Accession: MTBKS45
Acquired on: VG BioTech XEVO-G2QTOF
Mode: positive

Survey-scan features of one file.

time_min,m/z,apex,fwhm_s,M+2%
0.70,146.165,2.5e3,3,-
0.72,128.019,5.9e3,4,-
0.72,129.020,1.3e3,2,-
0.72,130.017,1.0e3,4,-
0.72,153.033,7.3e2,2,-
0.72,114.988,1.2e3,3,-
0.72,214.918,1.2e3,4,-
0.72,156.014,6.7e2,4,-
0.73,143.997,1.1e3,4,-
0.73,182.963,2.9e3,3,-
0.73,132.998,9.2e2,4,-
0.73,268.948,9.1e2,3,-
0.73,110.009,1.5e4,4,-
0.73,112.006,2.8e3,4,-
0.73,223.990,5.1e3,3,-
0.73,151.035,4.2e3,4,-
0.73,198.941,3.5e3,3,-
0.73,224.991,1.9e3,3,-
0.73,216.951,1.6e3,3,-
0.73,202.972,1.6e3,3,-
0.73,201.974,1.5e3,3,-
0.73,184.961,7.4e2,3,-
0.73,398.906,7.1e2,3,-
0.73,125.986,2.7e3,4,-
0.73,239.967,1.3e3,3,-
0.73,312.920,1.3e3,2,37
0.73,183.964,8.3e2,3,-
0.74,111.010,2.9e3,4,-
0.74,225.988,1.7e3,3,-
0.74,153.031,8.0e2,1,-
0.74,200.973,4.4e3,3,-
0.74,426.901,7.6e2,2,-
0.75,114.103,3.1e3,3,-
0.75,131.129,5.1e3,6,-
0.75,152.037,8.4e2,4,-
0.76,153.034,7.1e2,2,-
0.77,116.071,1.5e3,1,-
0.77,133.098,6.6e2,1,-
0.78,320.868,4.2e3,2,-
0.78,236.907,1.1e3,1,-
0.78,336.845,2.0e3,1,-
0.78,404.829,6.9e2,2,-
0.78,490.788,9.6e2,1,-
0.78,406.951,7.8e2,1,-
0.79,322.865,1.7e3,2,-
0.79,488.786,8.8e2,2,-
0.79,209.010,1.4e3,3,-
0.80,376.934,1.0e3,2,-
0.81,964.547,9.2e2,1,-
0.81,546.728,1.3e3,2,-
0.81,376.929,7.8e2,1,-
0.81,1048.497,7.1e2,2,-
0.81,542.733,8.6e3,2,55
0.81,460.769,3.4e3,3,-
0.81,962.533,1.0e3,1,86
0.81,878.577,9.1e2,2,-
0.82,458.771,7.9e3,2,-
0.82,626.694,1.9e3,2,-
0.82,628.693,1.1e3,1,-
0.82,1132.459,7.1e2,1,-
0.82,290.848,2.1e4,3,32
0.82,206.887,2.1e4,3,26
0.82,710.656,1.5e3,2,73
0.82,374.809,1.4e3,2,-
0.82,122.925,1.2e4,3,-
0.82,796.619,9.3e2,2,-
0.82,880.578,8.3e2,2,-
0.82,294.845,8.5e2,2,-
0.82,794.617,1.1e3,2,-
0.83,124.923,1.9e3,3,-
0.83,670.839,1.8e3,1,-
0.83,632.653,7.0e2,1,-
0.83,586.876,1.7e3,1,43
0.83,189.160,1.5e3,3,-
0.83,502.917,1.2e3,2,43
0.83,672.837,8.1e2,1,-
0.83,334.993,3.9e3,2,23
0.83,253.030,2.9e3,2,-
0.83,632.660,7.1e2,1,-
0.83,418.954,4.6e3,1,33
0.83,548.695,8.3e2,1,-
0.83,265.923,6.7e2,1,-
0.84,296.812,1.0e3,2,-
0.84,380.773,9.7e2,2,-
0.84,251.032,1.7e4,2,-
0.84,292.935,1.3e3,1,-
0.84,306.949,1.1e3,1,-
0.84,349.885,1.0e3,1,-
0.84,181.962,3.1e3,2,16
0.84,390.909,1.2e3,1,-
0.84,215.074,8.1e2,2,-
0.85,208.973,4.1e3,2,-
0.85,214.849,1.3e3,3,-
0.85,212.852,5.6e3,3,-
0.85,196.049,2.0e3,2,-
0.85,392.999,8.0e2,1,-
0.85,222.989,1.0e4,1,18
0.85,435.056,9.8e2,1,-
0.85,210.973,7.1e2,1,-
0.85,213.076,1.1e4,1,-
0.85,116.070,7.2e2,2,-
0.86,349.227,7.6e2,1,-
0.86,407.013,7.0e2,1,-
0.86,158.093,1.4e3,1,-
0.86,243.185,1.2e3,1,-
0.86,175.120,4.7e4,2,1
0.86,222.030,1.4e3,2,-
0.86,296.067,2.5e3,2,15
0.86,104.107,7.9e3,3,-
0.86,349.007,7.4e2,1,-
0.87,147.077,8.4e3,2,-
0.87,130.050,1.5e4,2,-
0.87,174.896,2.8e3,2,-
0.87,184.074,1.8e3,2,-
0.87,167.022,1.0e3,1,-
0.87,185.033,6.3e3,1,-
0.87,310.830,1.9e3,2,-
0.87,446.763,8.4e2,2,-
0.87,133.061,7.1e2,2,-
0.87,187.031,6.7e2,1,-
0.87,258.111,2.3e3,1,-
0.90,148.061,1.6e3,3,-
0.90,212.855,9.4e2,1,-
0.90,252.974,7.2e2,2,-
0.90,219.028,1.5e3,3,-
0.90,159.077,8.2e2,3,-
0.90,215.019,6.8e2,2,-
0.94,271.976,1.4e3,1,-
0.94,265.113,7.1e2,4,-
0.94,343.131,7.2e2,1,-
0.94,467.030,7.0e2,1,-
0.94,234.021,2.0e4,2,14
0.94,624.137,1.0e3,1,-
0.95,429.077,3.9e3,1,-
0.95,342.134,2.1e3,2,-
0.95,196.064,5.2e4,3,7
0.96,391.121,1.6e4,2,13
0.96,311.128,1.0e4,2,8
0.96,576.136,8.4e2,2,-
0.96,407.123,7.4e2,2,-
0.96,591.109,6.9e2,1,-
0.96,116.071,8.1e3,3,-
0.97,407.116,1.3e3,2,-
0.97,633.112,9.2e2,1,-
0.97,553.156,1.9e3,2,-
0.97,133.060,7.1e2,1,-
0.97,182.031,1.3e3,3,-
0.97,263.088,1.0e3,3,-
0.97,244.094,8.2e2,2,-
0.97,127.039,8.1e2,3,-
0.97,302.135,7.2e2,3,-
0.97,141.019,1.3e3,3,-
0.97,256.082,6.8e2,3,-
0.97,358.100,7.7e3,3,11
0.97,553.124,6.8e2,2,-
0.98,344.084,1.5e3,2,-
0.98,197.050,9.7e2,1,-
0.98,398.055,8.3e2,1,-
0.98,263.018,6.8e2,2,-
0.98,212.059,2.1e3,3,-
0.98,476.012,2.0e3,3,-
0.98,175.108,1.5e3,2,-
0.98,198.043,1.1e3,2,-
0.98,177.040,1.3e3,3,-
0.98,332.134,1.2e3,1,-
0.98,513.967,6.8e2,3,-
0.98,381.080,4.0e3,4,10
0.98,396.055,3.9e3,3,-
0.98,407.109,6.9e2,3,-
1.00,332.137,8.7e2,1,-
1.00,263.017,9.0e2,3,-
1.02,118.086,9.5e2,2,-
1.02,179.049,7.6e2,5,-
1.02,309.093,9.7e2,2,-
1.02,197.067,1.1e3,2,-
1.03,346.051,7.0e2,2,-
1.06,308.092,6.0e3,16,-
1.06,346.048,8.3e2,3,-
1.09,179.051,6.8e2,1,-
1.10,309.098,8.1e2,0,-
1.12,309.093,7.1e2,3,-
1.12,179.049,6.9e2,6,-
1.13,263.088,6.7e2,4,-
1.16,309.093,6.9e2,1,-
1.21,309.094,7.3e2,0,-
1.23,175.024,8.1e2,3,-
1.27,141.959,7.9e2,2,-
1.28,196.062,6.8e2,1,-
1.29,196.064,7.0e2,3,-
1.31,118.086,1.0e3,5,-
1.31,212.059,1.9e3,3,-
1.38,182.031,1.5e3,2,-
1.39,344.085,9.7e2,2,-
1.39,302.135,1.1e3,3,-
1.44,169.036,1.7e3,5,-
1.46,310.090,7.2e2,2,-
1.49,158.961,7.6e2,1,-
1.54,233.060,9.6e2,5,-
1.55,179.049,2.5e3,8,-
1.55,308.092,1.8e4,8,-
1.56,162.022,8.8e2,5,-
1.56,310.091,1.4e3,6,-
1.58,233.058,7.1e2,1,-
1.67,141.959,1.1e3,4,-
1.67,158.961,1.1e3,2,-
1.73,308.091,8.3e2,4,-
1.73,396.056,1.5e3,2,-
1.73,197.049,1.5e3,3,-
1.73,359.102,1.7e3,2,14
1.74,795.148,1.4e3,2,-
1.74,128.053,9.0e2,2,-
1.74,411.010,8.6e2,4,-
1.74,196.047,1.5e4,3,-
1.74,198.043,1.7e3,2,-
1.74,325.080,7.2e2,2,-
1.74,132.048,7.0e2,2,-
1.74,146.064,1.5e3,2,-
1.74,358.100,9.8e3,2,-
1.74,360.095,1.2e3,2,-
1.76,197.052,7.3e2,1,-
1.76,332.134,2.9e3,3,-
1.77,130.050,1.1e3,3,-
1.81,165.055,2.8e3,2,-
1.81,136.076,1.2e3,3,-
1.82,182.081,5.5e3,3,-
1.83,163.060,7.0e2,2,-
1.83,332.133,1.5e3,3,-
1.83,247.058,7.2e2,1,-
1.84,145.049,1.3e3,2,-
1.84,127.039,7.7e2,3,-
1.84,470.109,1.1e3,2,-
1.86,121.065,1.6e3,3,-
1.86,241.155,7.4e2,8,-
1.90,132.102,7.5e3,3,-
1.93,372.113,1.1e3,3,-
1.93,210.062,1.5e3,3,-
1.94,372.117,1.0e3,1,-
1.96,132.102,9.8e3,3,-
1.97,133.105,1.0e3,3,-
2.03,180.089,2.0e3,2,-
2.05,254.162,9.6e2,3,-
2.08,124.039,9.3e2,3,-
2.09,308.098,1.1e3,1,-
2.10,306.102,1.2e4,3,-
2.10,144.048,8.8e2,2,-
2.12,146.060,8.1e2,2,-
2.19,286.142,8.8e2,3,-
2.19,186.957,7.1e2,4,-
2.20,209.045,1.4e3,2,3
2.20,227.077,8.1e2,1,-
2.21,226.072,4.6e3,3,-
2.21,180.065,1.2e3,2,-
2.22,210.077,2.2e3,2,-
2.22,164.070,7.2e2,1,-
2.25,146.063,2.8e3,3,-
2.27,138.054,1.1e3,2,-
2.35,454.168,7.8e2,1,-
2.35,120.081,1.0e4,2,-
2.35,131.049,8.6e2,2,-
2.35,166.087,1.8e4,3,1
2.36,149.060,8.9e2,2,-
2.36,485.212,1.3e3,3,-
2.37,358.090,1.1e3,4,-
2.38,241.053,8.1e2,2,-
2.38,240.051,5.2e3,2,-
2.39,384.113,1.0e3,2,-
2.40,358.092,1.1e3,1,-
2.41,158.081,3.0e3,4,-
2.43,365.192,9.6e2,4,-
2.43,358.090,1.4e3,3,-
2.45,231.051,1.2e3,2,-
2.46,225.076,9.9e2,1,-
2.46,312.130,9.9e2,2,-
2.46,127.040,8.8e2,2,-
2.47,333.059,1.2e3,2,-
2.47,225.078,1.3e3,1,-
2.48,220.119,3.0e3,2,-
2.50,206.046,9.7e2,2,-
2.52,158.962,1.8e3,30,-
2.52,186.957,7.2e2,5,-
2.53,225.076,1.2e3,3,-
2.55,192.142,1.1e3,2,-
2.59,392.101,2.9e3,2,10
2.61,238.094,9.6e2,2,-
2.75,186.957,7.6e2,1,-
2.78,110.020,7.0e2,1,-
2.81,160.080,6.8e2,3,-
2.83,189.073,6.6e2,1,-
2.83,205.098,2.5e3,2,-
2.83,188.071,5.7e3,2,-
2.84,189.076,7.3e2,1,-
2.85,182.047,7.6e2,2,-
2.85,395.016,9.6e2,4,-
2.85,132.048,2.6e3,3,-
2.85,343.108,8.4e2,3,-
2.86,324.094,2.7e3,3,13
2.86,536.128,1.2e3,2,-
2.86,180.051,7.1e3,3,-
2.86,342.104,5.2e3,3,-
2.86,162.041,3.1e3,3,-
2.87,114.037,1.0e3,2,-
2.87,374.077,7.2e2,2,-
2.90,191.035,7.4e2,2,-
2.97,186.957,6.9e2,6,-
3.02,440.040,9.3e2,1,-
3.03,207.064,1.0e4,6,-
3.03,404.155,9.4e2,2,-
3.03,225.076,4.0e3,2,-
3.03,208.069,1.4e3,3,-
3.04,252.109,4.7e3,3,13
3.04,202.127,3.4e3,2,-
3.04,414.161,2.5e3,3,-
3.07,208.063,1.3e3,3,-
3.07,130.065,1.9e3,3,-
3.07,369.112,2.6e3,3,12
3.18,353.134,1.4e3,3,-
3.21,186.956,7.5e2,6,-
3.25,440.153,7.1e2,1,-
3.25,207.066,3.9e3,3,-
3.25,369.117,1.5e3,2,-
3.26,353.134,3.1e3,2,-
3.28,186.956,9.0e2,4,-
3.29,174.112,6.7e2,3,-
3.30,374.121,7.3e2,3,-
3.32,369.119,6.9e2,1,-
3.36,432.183,7.9e2,2,-
3.37,425.084,2.4e3,3,-
3.37,175.039,1.8e3,3,-
3.37,387.124,9.8e2,1,-
3.37,386.116,9.0e2,1,-
3.37,207.066,3.0e4,3,2
3.37,225.076,1.2e4,3,-
3.37,441.045,7.7e2,3,-
3.37,440.040,1.0e3,3,-
3.37,607.145,6.8e2,1,-
3.37,664.106,6.9e2,2,-
3.38,404.154,7.6e2,1,-
3.38,226.079,1.6e3,3,-
3.38,224.068,1.5e3,3,-
3.39,386.121,9.3e2,4,-
3.40,538.192,1.3e3,2,-
3.42,194.066,7.9e2,1,-
3.43,189.127,6.7e2,2,-
3.43,194.067,8.1e2,2,-
3.44,193.126,1.7e3,2,8
3.44,207.138,9.6e2,3,-
3.46,209.154,1.2e3,2,-
3.47,425.084,9.8e2,2,-
3.48,404.156,9.9e2,2,-
3.50,160.076,4.3e3,3,-
3.50,399.122,4.1e3,3,7
3.50,237.070,5.4e3,3,-
3.51,238.073,7.8e2,3,-
3.53,208.069,6.9e2,2,-
3.53,355.121,7.7e2,2,-
3.54,354.119,1.9e3,3,-
3.54,233.085,1.2e3,2,-
3.55,225.149,7.9e2,2,-
3.55,207.139,6.8e3,3,-
3.55,209.154,1.6e3,3,-
3.55,191.144,9.5e2,3,-
3.55,432.260,9.0e2,3,-
3.55,189.127,7.9e2,1,-
3.56,425.156,9.4e2,3,-
3.56,149.097,7.0e2,2,-
3.60,186.957,6.9e2,5,-
3.63,355.123,7.1e2,2,-
3.64,207.066,3.5e3,3,-
3.64,354.119,3.1e3,3,-
3.65,160.076,2.2e3,2,-
3.65,353.172,1.0e3,3,-
3.67,209.155,1.2e3,3,-
3.68,235.182,5.1e4,3,2
3.71,172.098,2.7e3,3,-
3.71,186.958,7.0e2,2,-
3.71,218.105,8.4e2,2,-
3.72,162.056,7.9e2,3,-
3.76,443.298,8.4e2,3,-
3.78,340.162,7.3e2,2,-
3.81,111.020,7.5e2,1,-
3.84,310.143,8.5e2,3,-
3.85,207.139,1.3e3,3,-
3.85,151.075,6.8e2,1,-
3.85,189.128,6.8e2,2,-
3.86,799.341,8.6e2,2,-
3.90,186.957,8.3e2,13,-
3.92,110.020,7.7e2,4,-
3.97,130.967,6.9e2,4,-
4.00,208.144,7.8e2,1,-
4.00,208.141,7.9e2,2,-
4.00,399.123,2.4e3,3,-
4.00,225.150,2.3e3,3,-
4.00,165.128,1.2e3,3,-
4.00,237.070,3.9e3,3,-
4.00,165.127,1.5e3,1,-
4.01,130.065,1.5e3,2,-
4.01,189.127,7.4e2,2,-
4.01,207.139,3.8e3,3,-
4.01,160.076,3.2e3,3,-
4.01,205.045,8.2e2,2,-
